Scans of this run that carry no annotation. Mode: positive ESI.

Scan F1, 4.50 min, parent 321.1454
321.1480:100 314.8641:11 299.0732:11 297.0073:10 277.3116:8 277.1045:8 261.0682:7 254.9797:10 207.0549:8 201.0878:8 183.1402:12 169.0194:8 161.0946:17 83.0869:7

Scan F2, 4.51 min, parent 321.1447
321.1435:100 301.0736:8 281.0709:5 250.9518:7 241.1788:7 201.1606:6 193.9169:5 192.9911:5 191.0701:6 181.9727:8 171.0625:7 133.0991:7 103.0378:10 101.0572:6

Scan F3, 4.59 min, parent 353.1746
344.8813:59 336.1572:59 331.1065:68 330.0068:76 293.0743:100 289.0736:59 237.9704:54 228.2059:54 227.1948:62 227.1372:65 179.0849:84 105.0716:86 95.0489:81 86.0868:68

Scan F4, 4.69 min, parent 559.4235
559.4233:55 542.4089:15 541.3954:62 501.2855:14 470.1497:14 320.9263:13 309.2211:14 300.1344:13 291.2186:31 175.1307:39 149.0982:16 118.0930:18 117.0894:100 107.0507:13

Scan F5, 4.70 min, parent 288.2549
288.2557:100 278.9353:11 258.1395:7 235.2154:7 227.1632:10 212.8971:10 191.0621:10 153.1225:8 149.1215:10 144.8351:10 141.0660:11 141.0057:8 131.0046:14 93.0733:8

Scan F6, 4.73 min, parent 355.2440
355.2433:100 349.0609:5 344.7090:4 324.0726:5 320.1159:5 306.9327:5 300.1182:4 286.0746:4 243.0558:5 227.0992:4 173.0987:7 139.1491:5 121.0649:5 95.0130:4

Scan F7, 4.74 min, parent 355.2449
355.2477:100 353.0532:6 333.9834:5 330.9075:6 324.0187:6 320.1758:8 275.1143:7 268.1165:7 258.9453:6 206.0050:5 185.0637:5 142.0786:4 131.0833:7 124.0867:6

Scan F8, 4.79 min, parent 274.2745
274.2756:100 241.1684:8 233.8954:6 229.0746:8 208.9673:6 195.0819:7 186.9224:8 171.1354:24 168.8998:6 166.0748:6 159.1066:9 129.0527:10 125.0402:9 107.0488:8

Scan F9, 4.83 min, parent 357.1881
357.1854:100 355.2428:18 355.1671:8 315.1309:12 277.2296:7 257.2242:7 256.1387:8 210.2231:8 202.1070:8 187.0528:8 159.1180:8 146.0246:7 130.9051:12 83.0492:8

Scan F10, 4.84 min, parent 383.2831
366.2548:3 365.2520:13 172.1412:13 171.1370:100 133.0883:1 89.0595:2

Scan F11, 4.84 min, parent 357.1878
357.1858:100 355.2666:21 331.0794:4 330.8837:7 323.1866:9 283.1902:4 283.1145:5 272.8437:5 253.0532:5 241.2135:4 215.0785:7 214.1599:5 214.0149:6 129.0960:9

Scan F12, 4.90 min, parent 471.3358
471.3344:3 454.3088:6 453.3060:16 303.2176:1 177.1121:2 172.1406:11 171.1371:100 133.0851:4 127.1108:1 89.0594:2

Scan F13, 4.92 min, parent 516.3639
516.3638:2 514.3580:25 499.3379:1 498.3362:5 497.3319:19 303.2202:1 215.1621:1 177.1101:2 172.1405:9 171.1373:100 133.0848:5 127.1113:1 89.0596:4

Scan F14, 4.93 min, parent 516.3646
514.3574:22 498.3354:4 497.3315:19 303.2154:1 177.1107:2 173.1429:1 172.1403:11 171.1373:100 133.0852:4 89.0592:3

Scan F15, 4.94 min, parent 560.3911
560.3932:3 558.3846:51 543.3620:1 542.3621:6 541.3583:24 303.2146:3 215.1636:1 177.1115:3 172.1401:10 171.1372:100 133.0847:5 89.0588:5

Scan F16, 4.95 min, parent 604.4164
604.4167:6 602.4110:73 587.3907:2 586.3868:6 585.3862:19 303.2155:2 221.1411:2 215.1651:1 177.1114:3 172.1405:10 171.1373:100 133.0851:9 89.0594:8

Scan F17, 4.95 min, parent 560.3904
560.3903:2 558.3853:36 543.3666:2 542.3599:5 541.3588:16 303.2144:2 177.1128:1 172.1407:9 171.1373:100 133.0850:4 89.0592:4

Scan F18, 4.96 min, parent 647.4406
647.4413:19 630.4113:4 629.4151:10 629.3494:1 303.2194:1 215.1627:2 177.1101:2 173.1433:1 172.1412:8 171.1372:100 133.0839:5 127.1092:1 89.0595:9

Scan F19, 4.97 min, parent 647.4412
647.4391:30 631.4176:2 630.4156:5 629.4106:17 303.2195:2 221.1393:1 215.1632:1 177.1114:3 172.1404:12 171.1372:100 133.0849:7 89.0591:7 87.0439:1

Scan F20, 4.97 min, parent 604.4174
604.4179:4 602.4117:51 586.3887:4 585.3848:16 303.2166:2 215.1614:1 177.1128:3 172.1407:11 171.1371:100 133.0849:5 127.1111:1 89.0593:5

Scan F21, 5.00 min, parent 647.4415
647.4407:16 630.4159:4 629.4112:12 259.1940:1 177.1102:2 173.1414:1 172.1404:13 171.1371:100 133.0846:7 89.0591:6

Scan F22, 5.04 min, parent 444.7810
429.2444:7 429.1223:14 394.1324:8 362.7146:7 329.1387:9 295.1693:7 229.1467:7 221.1227:7 196.0829:7 172.1427:13 171.1361:100 171.1130:12 133.0853:25 127.1099:22

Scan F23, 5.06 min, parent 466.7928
458.2892:15 414.1551:19 409.2024:10 407.2010:24 391.1462:22 380.2207:9 336.1880:10 325.2096:9 265.1541:10 232.1275:10 207.1316:11 172.1423:24 171.1349:100 89.0584:13

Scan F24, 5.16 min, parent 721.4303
721.4323:11 580.2847:4 511.0888:4 506.1393:4 439.3954:4 439.2093:5 438.1944:29 437.1930:100 437.0941:4 408.6562:4 289.1411:4 137.1341:4 133.0841:4 131.0681:4

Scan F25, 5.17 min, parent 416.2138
409.1545:12 391.1459:4 373.2798:3 373.1354:3 282.1403:3 281.1437:3 161.1312:4 147.0640:5 135.0802:19 120.0885:10 119.0850:100 113.0573:3 97.0255:3 91.0527:3

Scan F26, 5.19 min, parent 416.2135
414.2660:8 223.9812:6 222.9867:6 221.1539:14 161.1359:12 159.1185:6 135.0816:10 133.0605:6 120.0902:13 119.0848:100 99.9887:6 89.0546:8 81.0318:6 80.9479:6

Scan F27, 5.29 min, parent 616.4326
616.4290:45 475.9955:27 455.9817:27 413.9733:31 351.9589:34 331.9486:33 290.9293:29 287.9501:42 267.9435:38 260.9948:26 253.2168:38 247.9324:30 245.9380:26 185.1544:100

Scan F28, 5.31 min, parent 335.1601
335.1590:100 317.2539:4 315.1844:4 315.1017:4 308.6657:7 257.1558:5 233.0794:4 227.2046:9 209.0328:3 155.1004:6 153.1279:5 153.0947:4 137.1286:6 83.0504:4

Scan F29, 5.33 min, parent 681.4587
679.4565:100 649.4492:11 648.3546:6 634.6051:7 562.2831:6 552.9321:6 358.1454:5 357.1492:18 353.1810:5 335.1614:12 324.2598:6 321.2465:7 255.1120:6 208.1441:6

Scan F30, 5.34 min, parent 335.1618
335.1602:100 333.2074:4 299.9220:5 297.2415:5 295.0341:4 227.2037:9 197.0284:5 195.1378:4 139.0941:6 128.1033:4 117.9982:6 111.0120:5 99.9884:5 87.0440:6

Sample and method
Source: Homo sapiens
Acquired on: maXis impact HD
Preparation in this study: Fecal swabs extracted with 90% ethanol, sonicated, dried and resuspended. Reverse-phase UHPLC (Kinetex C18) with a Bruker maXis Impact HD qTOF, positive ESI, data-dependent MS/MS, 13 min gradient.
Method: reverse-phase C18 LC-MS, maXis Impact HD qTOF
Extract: 90% ethanol-water
Material: stool (fecal swab)
Data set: American Gut Phase 1 - Metabolomics
